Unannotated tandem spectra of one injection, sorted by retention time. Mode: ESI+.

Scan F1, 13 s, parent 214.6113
84.0801=18 84.9601=100 102.9716=18 110.0706=35 112.9225=10 120.9817=9 125.9857=6 129.1011=6 130.9324=16 132.9612=5
139.0868=8 147.0521=5 148.9448=7 158.9287=30 161.0271=5 162.0423=7 166.9532=5 169.0783=6 176.9380=17 194.9480=12

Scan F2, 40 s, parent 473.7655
84.0459=5 84.0821=24 86.0976=5 102.0564=8 129.1027=100 130.0857=14 130.1058=10 147.1122=21 183.1508=6 195.1127=4
199.0732=5 199.1079=6 214.1190=19 215.1391=6 216.0981=14 216.1358=6 222.1247=5 234.1453=33 240.1354=29 241.1361=4
242.1053=3 243.1345=4 244.0932=26 321.1917=6 326.1360=5 339.2037=9 343.1618=21 344.1652=3 347.2320=12 357.1791=5
357.2139=6 409.2440=6 456.2433=5 458.2624=4 464.7581=10 465.2621=6

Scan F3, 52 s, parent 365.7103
70.0670=11 110.0708=25 115.0523=20 118.0658=16 120.0822=10 129.1019=26 130.0663=37 132.0822=20 141.1030=28 144.0818=49
144.1009=57 146.0602=94 147.0658=11 156.0811=31 157.0633=18 161.1287=57 168.0814=17 169.0988=15 170.0610=12 171.0831=9
172.0633=13 173.1277=9 174.0881=16 183.0932=12 188.0715=100 198.0909=9 202.0797=15 218.0657=15 229.0988=34 232.1655=58
233.1696=11 258.1128=10 276.1248=12 303.1362=15 329.2216=34 332.1142=20

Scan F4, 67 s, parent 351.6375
84.0461=7 86.0981=9 91.0543=5 110.0727=3 119.0501=10 131.0835=4 136.0761=100 137.0804=6 159.0774=3 161.1307=3
175.1187=3 188.0919=3 189.1246=5 196.0419=3 202.0505=3 214.0458=3 216.0595=4 222.0571=2 232.0602=3 241.0663=4
242.0465=5 249.1616=7 250.0793=3 255.0794=2 258.1829=5 260.0560=10 263.0932=3 273.0795=6 292.1050=2 295.0774=3
299.0654=6 317.0788=3 321.0942=3 325.0816=11 327.0650=2 329.0757=3

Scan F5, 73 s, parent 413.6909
84.0463=43 86.0974=59 102.0568=21 104.0538=29 126.0547=18 127.0886=19 132.1024=44 138.0525=20 140.0696=18 142.0885=16
143.1180=23 147.0776=54 153.0665=17 155.0834=23 166.0493=16 171.0775=22 173.0930=20 173.1308=17 199.0724=16 218.1024=17
219.1365=20 227.1023=32 239.1400=18 244.1309=100 267.0984=31 269.1121=17 269.1477=18 277.0850=22 281.1155=51 282.1125=17
295.0936=24 309.1096=23 311.1265=58 314.1123=17 336.1944=31 366.2035=26

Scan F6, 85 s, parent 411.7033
70.0676=9 84.0831=9 104.0534=12 127.0400=6 129.1035=22 144.1037=29 152.0695=7 155.0818=6 161.1297=49 170.0815=9
173.0939=7 175.0914=13 180.0680=7 192.0667=16 201.0887=9 203.0847=7 210.0780=13 226.1572=6 228.0884=11 246.1000=16
251.1042=22 258.1830=100 259.1874=14 261.0912=7 263.1059=7 279.0990=29 281.1126=16 291.0997=9 299.1250=28 300.1300=6
309.1116=16 317.1382=10 327.1210=19 328.1275=5 329.2251=15 410.1410=10

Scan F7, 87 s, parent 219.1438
84.0824=50 86.0964=6 91.0555=67 92.0580=5 95.0472=2 103.0550=2 107.0502=13 114.0382=2 117.0611=3 118.0662=4
119.0506=42 120.0523=4 120.0817=10 129.1044=6 136.0763=100 137.0791=6 144.1026=57 147.0460=2 161.1303=8 165.0671=5
174.0572=3

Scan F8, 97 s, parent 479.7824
70.0686=9 84.0831=42 101.0728=9 115.0882=10 129.1028=100 136.0760=15 155.1173=37 158.0943=13 169.1361=11 172.1449=13
175.1229=29 182.1303=16 183.1160=25 183.1503=13 198.1260=17 200.1428=21 226.1193=38 227.1026=9 233.1310=44 236.1765=13
243.1449=10 244.1309=13 261.1237=22 264.1705=12 268.1451=11 271.2129=15 281.2001=19 282.1883=15 286.1504=29 299.2099=34
330.6794=17 366.1808=22 383.2076=74 384.2059=13 400.2342=64 401.2377=10

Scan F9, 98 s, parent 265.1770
70.0669=4 83.0618=3 84.0463=8 86.0980=15 93.0708=2 103.0555=12 116.0713=8 120.0819=100 121.0845=7 130.0979=4
152.1090=2 156.1149=4 158.0936=7 175.1205=25 176.1235=2 196.1470=4 197.1312=3

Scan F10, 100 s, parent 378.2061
70.0664=2 72.0825=5 116.0718=21 119.0495=3 136.0771=100 137.0802=7 235.1467=15 279.1392=4

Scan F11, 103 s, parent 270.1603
84.0825=39 86.0978=7 91.0534=3 103.0555=31 104.0600=3 111.0916=2 112.0413=3 115.0511=5 120.0819=100 121.0855=5
129.1037=54 130.0870=13 144.1024=3 147.1134=12 157.0628=8 161.1299=2 175.0727=2 184.1083=3 197.1653=3 208.1089=2
209.0942=8 218.1530=5 226.1207=6 258.1838=2

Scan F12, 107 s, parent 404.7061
70.0668=19 84.0457=13 86.0989=8 101.0717=5 110.0726=100 111.0749=7 115.0880=12 130.0513=13 138.0670=4 141.0664=4
148.0627=16 155.0945=57 156.0969=5 169.0630=4 186.0899=14 221.1049=7 226.1202=11 241.0840=5 248.1167=12 249.1009=25
258.1098=10 259.0948=6 260.1171=9 266.1277=73 267.1300=12 287.1281=9 288.1127=30 289.1128=5 299.1764=7 305.1389=46
306.1310=12 323.1506=70 324.1501=16 356.1481=10 373.2004=8 391.2168=4

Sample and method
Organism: Mus musculus
Acquired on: impact
Study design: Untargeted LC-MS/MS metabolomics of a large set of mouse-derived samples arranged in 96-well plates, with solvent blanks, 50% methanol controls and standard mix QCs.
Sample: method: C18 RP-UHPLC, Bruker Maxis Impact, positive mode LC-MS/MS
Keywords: GNPS, Metabolomics, mus musculus
